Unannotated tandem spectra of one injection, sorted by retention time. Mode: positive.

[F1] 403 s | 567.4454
71.0533 7
85.0717 15
87.0147 4
89.0303 86
97.0723 4
117.0647 5
127.1233 6
133.0617 100
134.0649 7
141.1397 5
177.0921 38
197.2081 8
507.2374 4
565.2792 13
565.4062 4

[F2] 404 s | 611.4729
71.0538 6
85.0705 12
87.0144 6
89.0301 81
117.0648 7
133.0613 100
134.0664 6
135.0921 5
145.0791 5
177.0919 50
197.2092 6
221.1222 9
285.2651 14
303.1899 6
305.2351 9
327.1945 5
329.2965 9
371.2190 10
529.3453 23
530.3543 7
531.2392 7
549.2496 5
550.2594 5
559.2307 6
567.4464 24
568.4501 11
591.2631 12
591.4777 5
592.2622 7
594.1683 7
608.2595 6
608.4116 9
609.2721 58
609.3517 5
609.4134 7
609.4877 18

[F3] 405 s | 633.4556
350.2057 1
516.2137 1
517.2182 1
544.2088 7
545.2128 2
546.2219 2
548.2040 3
549.2055 1
550.2202 1
557.2161 1
575.2278 2
576.2342 1
630.4721 1
631.4682 1
633.4559 100

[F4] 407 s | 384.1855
81.0403 58
95.0572 45
97.0376 36
105.0424 100
109.0738 76
122.0735 32
130.9748 31
135.0562 38
135.0918 27
147.0310 29
159.0959 43
161.1143 31
170.0875 27
173.1091 62
180.1194 27
183.0101 32
183.0316 31
188.9857 29
190.9815 36
198.9924 26
199.0858 26
207.0120 28
213.0277 29
223.1529 28
259.2325 33
292.2540 55
319.1768 35
339.1790 54
341.1935 38
343.1894 59
344.2463 42
356.2942 36
361.2011 64
368.2866 45
381.2350 34
382.2292 43

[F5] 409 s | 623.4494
289.9308 1
329.9472 1
331.9432 2
351.9511 2
393.9639 5
413.9705 3
415.9648 3
455.9833 4
457.9794 1
475.9894 5
477.9852 9
534.2230 1
540.0038 24
541.0057 3
558.0151 7
593.4390 8
594.4418 3
621.2307 1
623.4498 100

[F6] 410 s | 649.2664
369.2023 35
370.2050 9
387.2119 3
519.2375 2
525.1868 2
529.3484 17
530.3480 7
541.2213 2
543.2005 3
557.2149 4
558.2266 3
559.2322 10
560.2355 6
565.3214 3
567.3219 3
573.2508 4
574.2499 2
575.2283 47
576.2307 18
577.2378 6
578.2483 2
586.2145 2
618.2433 4
646.4481 5
646.7322 5
647.0664 7
647.2507 3
647.4038 9
647.4695 23
649.2662 100

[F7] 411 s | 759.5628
313.2638 1
385.2628 1
400.3109 1
759.5630 100

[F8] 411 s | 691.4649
149.1098 18
167.1221 18
185.1346 5
239.2211 26
241.1639 7
259.1761 100
260.1791 19
313.2629 100
314.2651 20
497.4165 65
498.4207 23
499.4220 5
689.2303 10

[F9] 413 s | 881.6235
878.5231 1
879.5356 1
881.6231 100

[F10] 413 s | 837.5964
429.2901 1
834.5724 1
837.5966 100

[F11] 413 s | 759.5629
127.0491 1
157.0807 1
271.2133 1
309.1642 1
313.2619 4
314.2657 2
319.1774 1
327.1742 1
335.2455 1
341.1690 1
343.1806 2
345.1898 3
357.2318 1
359.2079 2
359.2453 1
361.1901 2
367.1876 1
369.2056 2
373.2026 1
385.1912 3
385.2633 4
397.2137 1
399.2802 1
400.3128 6
443.3109 3
564.4902 3
582.5092 1
679.4485 1
723.2278 1
723.4685 6
723.9698 6
724.4744 6
756.5043 3
757.3964 1
757.4817 6
759.5633 100

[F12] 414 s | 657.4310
133.0614 1
605.2391 1
654.4183 1
655.2795 1
655.4388 5
657.4306 100

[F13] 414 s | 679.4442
89.0295 1
133.0622 1
177.0911 1
277.2028 1
377.2247 1
597.4771 1
598.4811 1
676.4664 1
677.0930 1
677.4818 12
679.4440 100

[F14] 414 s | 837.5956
133.0607 1
188.0859 1
359.2542 1
429.2491 1
486.2969 2
487.2953 1
834.4789 1
834.5294 1
835.4910 1
835.5719 1
837.5958 100

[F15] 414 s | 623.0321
289.9299 5
290.9144 4
331.9421 8
351.9520 6
393.9634 17
413.9701 10
415.9665 9
455.9844 14
457.9799 6
475.9903 16
477.9855 29
540.0038 79
541.0062 10
558.0149 27
623.0324 100

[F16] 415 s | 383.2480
95.0552 2
105.0434 1
116.0287 3
117.0436 1
119.0603 1
131.0589 1
171.0959 1
172.0964 1
174.0913 1
177.0718 1
230.0883 1
237.0840 1
239.0784 1
341.1992 23
342.2041 4
343.1817 1
381.2617 1
383.2478 100

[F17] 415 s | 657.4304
89.0300 1
133.0621 1
654.2982 1
654.4242 1
655.4332 1
657.4308 100

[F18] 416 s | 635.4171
85.0711 1
133.0616 1
552.2717 3
553.2740 1
607.2541 1
632.4145 1
633.4554 9
635.4170 100

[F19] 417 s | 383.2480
79.0239 3
93.0416 5
95.0572 7
103.0258 4
105.0427 73
106.0454 5
107.0592 6
109.0742 4
116.0265 20
119.0606 4
121.0769 4
122.0699 10
131.0613 4
148.0528 4
172.0953 12
190.1028 3
341.2005 22
342.2014 5
383.2478 100

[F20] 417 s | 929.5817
120.0554 6
150.0686 30
187.1039 10
215.1006 24
243.0976 64
244.1008 9
264.2545 5
282.2665 15
295.1530 9
308.1187 8
375.2921 27
376.2956 8
392.1527 7
393.3046 13
420.1859 100
421.1891 30
422.1927 6
423.3327 4
451.3278 6
558.4248 16
559.4288 5
628.4101 7
635.4175 8
669.4627 8
812.4982 12
813.5051 7
893.5603 4
911.5699 87
912.5740 58
913.5764 17

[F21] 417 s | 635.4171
479.2407 2
493.2574 3
537.2487 3
547.2299 3
551.2641 7
552.2717 61
553.2743 9
579.2607 8
607.2540 8
633.4564 6
635.4167 100

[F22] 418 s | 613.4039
89.0309 1
133.0618 1
309.0987 1
610.2751 1
610.3989 1
611.4062 1
613.4031 100

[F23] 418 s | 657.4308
133.0623 1
501.2268 1
557.2525 1
573.2499 3
574.2524 1
576.3842 1
577.3953 1
591.3890 1
601.2440 1
612.0462 1
629.2371 3
654.3087 1
654.4161 1
655.4024 3
657.4304 100

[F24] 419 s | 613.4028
85.0714 1
177.0932 1
309.1002 1
610.2755 1
610.3954 1
611.2831 1
611.4201 1
613.4025 100

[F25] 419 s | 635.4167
479.2401 4
493.2567 5
537.2483 5
547.2322 5
551.2630 12
552.2714 100
553.2741 14
579.2593 14
607.2545 13
635.4163 19

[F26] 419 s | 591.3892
133.0620 1
147.0938 1
511.3346 3
512.3400 1
513.3524 2
568.0243 2
568.3582 3
568.6921 1
588.3727 2
588.4314 16
588.6995 1
589.3716 2
589.4294 18
591.3891 100

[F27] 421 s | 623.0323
269.9241 4
289.9299 5
331.9428 8
351.9514 7
353.9464 4
373.9562 3
393.9638 15
413.9706 11
415.9657 11
455.9823 14
457.9778 5
475.9891 16
477.9854 31
540.0030 81
541.0092 9
558.0148 26
623.0324 100

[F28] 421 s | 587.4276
95.0565 1
333.1926 2
334.1987 1
558.0130 1
568.0243 2
568.3567 2
584.3997 2
585.4086 3
587.4266 100

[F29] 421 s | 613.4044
163.0927 1
177.0933 1
209.1142 1
277.2016 1
309.1031 1
399.2048 1
532.2397 1
537.2410 2
543.2053 2
551.2601 6
552.2651 2
568.0240 3
568.3621 5
568.6918 2
610.2728 29
610.4097 6
611.2789 12
611.4194 6
613.4047 100

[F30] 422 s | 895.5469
469.2631 1
552.3241 1
696.4237 3
697.4270 1
823.5259 2
824.5291 1
895.5466 100

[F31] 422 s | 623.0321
289.9310 5
331.9433 8
351.9505 5
393.9639 18
413.9699 11
415.9666 11
455.9817 15
457.9785 4
475.9886 16
477.9851 32
540.0040 83
541.0053 8
558.0156 26
623.0325 100

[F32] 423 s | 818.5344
85.0721 1
87.0149 1
133.0626 2
141.1396 1
199.1905 1
207.1609 1
233.1579 1
257.2348 1
277.2012 1
347.2234 1
731.4472 1
752.4973 1
753.0032 2
761.4516 1
774.9996 1
802.3986 1
804.5209 1
812.4351 1
815.3805 1
815.5442 1
816.0511 2
816.5519 1
818.5333 100

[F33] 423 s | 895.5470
384.2081 1
469.2637 1
552.3243 1
696.4221 4
697.4256 2
823.5262 2
824.5276 1
895.5469 100

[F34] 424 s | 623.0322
289.9318 5
290.9139 4
331.9439 11
351.9523 7
393.9631 19
395.9601 4
413.9706 12
415.9662 13
455.9831 15
457.9781 5
475.9902 19
477.9857 32
540.0039 80
541.0064 8
558.0165 26
559.0161 4
621.3876 4
623.0322 100

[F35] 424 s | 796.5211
85.0722 3
87.0137 1
89.0309 1
109.0746 1
133.0608 1
140.0834 1
168.0789 1
189.0786 1
199.1851 1
243.0990 1
257.2310 1
285.1327 1
363.1690 1
420.1808 1
430.2555 1
477.2325 1
777.4042 1
793.2925 1
793.3942 1
793.4857 2
793.5344 4
794.0481 2
794.4326 1
794.5379 2
794.5850 2
796.5208 100

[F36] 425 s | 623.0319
125.9676 4
130.1350 4
269.9235 4
289.9323 7
329.9492 4
331.9428 9
351.9528 8
353.9468 5
373.9549 4
393.9641 18
395.9568 4
413.9703 13
415.9658 13
455.9837 17
457.9776 6
475.9903 21
477.9847 35
540.0038 89
541.0068 9
558.0138 30
623.0318 100

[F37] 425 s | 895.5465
119.0611 1
120.0532 1
140.0898 1
145.0773 1
278.2107 1
355.1770 1
384.2055 1
401.1449 1
460.2399 1
552.3216 1
696.4178 3
697.3646 1
697.4139 2
698.4214 1
702.3127 1
759.4700 1
823.5079 1
824.5312 1
855.5742 1
862.5691 1
877.5913 1
892.0944 1
892.5270 1
892.5768 1
892.6097 1
893.5662 1
895.5463 100

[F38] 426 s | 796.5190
85.0686 3
120.0540 3
133.0589 6
168.0838 4
185.0795 3
225.1126 3
241.1330 4
285.2086 3
301.1955 3
437.1758 3
473.1407 3
507.2673 3
540.3785 3
547.2681 3
551.0484 3
723.3804 3
747.3996 4
793.3336 3
793.4878 7
793.5557 7
794.4606 3
794.5497 9
796.5209 100

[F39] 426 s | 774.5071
140.0825 20
163.0843 7
168.0777 9
175.1270 6
277.2076 9
295.2140 11
317.1963 12
331.1906 7
335.2092 29
353.1689 6
371.1859 13
621.3865 6
629.4333 38
630.4371 13
657.3993 9
665.4189 22
666.4200 9
667.4258 19
701.3936 46
702.4017 14
703.3916 28
704.3986 8
704.7853 6
737.3721 38
738.3712 12
739.3674 43
740.3785 8
741.3603 13
771.3420 14
771.4334 8
771.5255 8
771.5818 8
772.4177 6
772.5131 12
772.9994 10
774.5062 100

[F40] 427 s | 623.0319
289.9310 5
331.9427 9
351.9506 7
353.9468 4
391.9664 3
393.9637 19
413.9706 13
415.9652 10
455.9829 16
457.9788 5
475.9894 19
477.9849 31
540.0049 77
541.0070 10
558.0148 25
559.0189 4
621.5070 27
623.0317 100

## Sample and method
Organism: Cyanobacteria
Mass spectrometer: maXis
Study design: Cyanobacteria crude extracts and solid-phase extraction (SPE) fractions were analysed by LC-MS/MS for molecular networking. The runs include extracts, fractions, pooled QC and methanol blanks, with no designed comparison between conditions.
Method: C18 reversed phase, ESI, maXis Q-TOF
Dataset: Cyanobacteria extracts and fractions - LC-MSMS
